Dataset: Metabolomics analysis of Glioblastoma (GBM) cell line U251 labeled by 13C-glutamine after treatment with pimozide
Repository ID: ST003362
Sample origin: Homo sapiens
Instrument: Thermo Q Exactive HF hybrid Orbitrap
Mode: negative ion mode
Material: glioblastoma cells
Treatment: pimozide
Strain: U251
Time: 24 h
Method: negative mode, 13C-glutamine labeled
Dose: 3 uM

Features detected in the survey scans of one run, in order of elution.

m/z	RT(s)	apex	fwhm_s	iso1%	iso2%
732.840	411	2.0e5	1	-	-
378.925	411	1.9e5	1	-	-
512.901	411	1.7e6	1	9	13
566.873	411	1.2e6	1	11	17
580.888	411	1.2e6	1	10	12
374.968	411	9.5e5	1	7	-
648.875	411	8.3e5	1	-	-
526.917	411	7.6e5	1	-	-
594.904	411	6.8e5	1	-	-
634.859	411	6.4e5	1	-	-
552.856	411	5.4e5	1	-	-
662.891	411	5.3e5	1	-	-
716.862	411	3.6e5	1	-	-
156.991	411	3.3e5	1	-	-
702.846	411	3.3e5	1	-	-
730.880	411	3.3e5	1	-	-
306.981	411	2.7e5	1	-	-
224.978	411	2.5e5	1	-	-
784.854	411	2.2e5	1	-	-
676.908	411	2.2e5	1	-	-
442.955	411	1.4e6	1	11	8
536.883	411	9.9e5	1	7	-
592.945	411	5.8e5	1	-	-
524.958	411	4.4e5	1	-	-
604.870	411	3.5e5	1	-	-
456.972	411	2.5e5	1	-	-
632.902	412	1.6e6	1	14	-
578.930	412	1.5e6	1	-	-
618.887	412	1.1e6	1	16	-
646.918	412	1.1e6	2	19	-
700.889	412	6.7e5	1	-	-
714.905	412	5.1e5	2	-	-
728.921	412	3.7e5	1	-	-
768.879	412	3.2e5	1	-	-
674.950	412	1.9e5	1	-	-
660.933	412	5.2e5	1	-	-
782.894	412	3.3e5	1	-	-
796.909	412	2.6e5	1	-	-
320.934	412	8.9e5	4	-	-
388.922	412	5.4e5	4	-	-
686.875	412	4.1e5	1	-	-
152.992	412	3.7e5	3	-	-
402.937	412	3.2e5	2	-	-
603.915	412	3.1e5	2	-	-
523.000	412	3.0e5	1	-	-
577.975	412	2.8e5	2	-	-
850.882	412	2.3e5	1	-	-
199.053	412	2.2e5	3	-	-
579.934	412	2.2e5	1	-	-
113.981	412	9.4e5	24	-	-
306.919	412	8.8e5	4	-	-
374.906	412	3.5e5	3	-	-
308.916	412	3.2e5	1	-	-
456.909	412	3.1e5	2	-	-
322.932	412	2.8e5	1	-	-
726.963	412	2.6e5	1	-	-
524.896	412	2.6e5	2	-	-
470.926	412	2.8e5	2	-	-
820.892	412	2.2e5	1	-	-
552.001	412	1.9e5	1	-	-
691.924	412	1.9e5	1	-	-
725.919	412	1.7e5	3	-	-
348.040	413	4.3e5	3	-	-
416.027	413	3.4e5	2	-	-
129.976	413	2.7e5	4	-	-
212.065	413	3.8e5	3	-	-
280.052	413	3.8e5	2	-	-
334.024	413	7.8e5	3	-	-
402.011	413	3.9e5	3	-	-
266.037	413	9.9e5	3	-	-
484.014	413	2.3e5	2	-	-
469.999	413	2.1e5	2	-	-
348.936	414	1.9e5	3	-	-
545.946	414	3.1e5	2	-	-
134.047	414	1.8e5	2	-	-
395.957	414	6.4e5	3	-	-
273.997	414	5.7e5	3	-	-
477.960	414	4.7e5	3	-	-
531.932	414	1.9e5	1	-	-
259.982	415	1.1e6	3	-	-
206.010	415	6.1e5	2	-	-
463.944	415	3.3e5	1	-	-
423.988	415	2.8e5	1	-	-
491.975	415	2.6e5	1	-	-
327.969	415	1.3e6	3	-	-
341.985	415	7.7e5	3	-	-
409.972	415	6.9e5	3	-	-
232.026	415	3.4e5	3	-	-
164.039	415	3.1e5	1	-	-
559.963	415	2.6e5	1	-	-
627.951	415	2.0e5	2	-	-
193.990	415	2.2e5	3	-	-
113.325	415	1.8e5	6	-	-
156.028	415	7.2e5	3	-	-
500.035	415	2.3e5	1	-	-
265.047	415	2.2e5	1	-	-
554.006	416	5.8e5	3	-	-
350.044	416	4.9e5	3	-	-
176.010	416	2.9e5	1	-	-
636.010	416	2.8e5	1	-	-
269.044	416	2.0e5	2	-	-
74.025	416	3.2e5	3	-	-
472.003	416	1.3e6	3	11	-
337.032	416	2.3e5	2	-	-
675.966	416	2.2e5	2	-	-
404.016	416	1.8e6	3	12	-
390.000	416	1.7e6	3	-	-
457.988	416	7.4e5	3	-	-
486.018	416	7.2e5	3	-	-
259.091	416	6.2e5	2	-	-
525.975	416	4.0e5	3	-	-
568.022	416	2.5e5	1	-	-
327.078	416	2.4e5	1	-	-
593.960	416	2.1e5	2	-	-
418.031	416	7.9e5	2	-	-
539.990	416	7.3e5	3	14	-
621.994	416	4.2e5	3	-	-
607.977	416	4.0e5	2	-	-
689.982	416	3.0e5	1	-	-
282.057	416	2.9e5	2	-	-
703.998	416	2.1e5	3	-	-
438.076	417	3.5e5	3	-	-
370.088	417	4.4e5	3	-	-
656.885	417	2.5e5	2	-	-
862.937	417	2.2e5	2	-	-
302.101	418	6.6e5	4	-	-
603.916	418	3.3e5	3	-	-
738.888	418	3.3e5	4	-	-
705.940	418	2.9e5	2	-	-
399.954	418	1.7e6	22	-	-
588.896	418	8.4e5	20	-	-
848.923	418	4.2e5	1	-	-
759.912	418	2.3e5	3	-	-
650.923	418	2.3e5	1	-	-
807.921	418	2.2e5	1	-	-
664.938	418	2.0e5	1	-	-
187.004	419	3.3e5	1	-	-
691.924	419	3.3e5	1	-	-
699.934	419	3.0e5	3	-	-
196.993	419	3.0e5	3	-	-
732.926	419	2.9e5	1	-	-
685.919	419	2.8e5	1	-	-
718.910	419	2.3e5	2	-	-
182.991	419	3.3e5	1	-	-
119.017	419	2.7e5	1	-	-
250.964	420	7.4e5	22	-	-
385.938	420	7.5e5	21	-	-
577.975	420	3.1e5	4	-	-
311.974	420	2.0e5	1	-	-
369.059	420	2.5e5	3	-	-
195.039	420	2.5e5	1	-	-
176.000	420	7.3e5	3	-	-
108.013	420	3.5e5	2	-	-
142.020	420	4.9e5	19	-	-
707.994	420	4.2e5	3	-	-
586.034	421	1.2e6	4	-	-
213.049	421	1.1e6	3	-	-
625.990	421	3.1e5	3	-	-
151.076	421	3.1e5	3	-	-
285.050	421	3.0e5	2	-	-
208.037	421	2.5e5	1	-	-
473.136	421	2.4e5	1	-	-
490.015	421	1.5e6	3	-	-
450.059	421	1.4e6	4	-	-
145.062	421	1.1e6	3	-	-
382.072	421	1.1e6	3	-	-
149.075	421	9.6e5	3	-	-
217.063	421	8.7e5	3	-	-
640.007	421	8.3e5	3	-	-
558.003	421	7.9e5	3	-	-
133.052	421	7.8e5	3	-	-
323.146	421	6.5e5	2	-	-
600.049	421	5.9e5	3	-	-
668.037	421	5.7e5	3	-	-
314.084	421	5.3e5	3	-	-
391.134	421	5.0e5	2	-	-
532.062	421	4.7e5	2	-	-
736.025	421	4.5e5	3	-	-
459.121	421	4.1e5	2	-	-
281.036	421	3.6e5	3	-	-
464.074	421	3.0e5	1	-	-
219.061	421	2.1e5	1	-	-
682.054	421	2.3e5	2	-	-
541.122	421	1.9e5	1	-	-
353.037	421	2.3e5	2	-	-
132.068	421	1.3e6	3	-	-
195.051	421	3.1e5	1	-	-
527.108	421	1.9e5	2	-	-
518.046	421	1.4e6	4	-	-
654.021	421	8.8e5	3	-	-
722.009	421	5.6e5	4	-	-
355.043	421	2.6e5	2	-	-
437.046	421	2.3e5	2	-	-
572.018	421	1.3e6	4	-	-
370.015	421	2.7e5	1	-	-
287.056	421	2.7e5	2	-	-
152.083	421	2.1e5	3	-	-
349.024	422	2.5e5	3	-	-
195.992	423	9.4e5	23	-	-
134.047	423	2.3e5	4	-	-
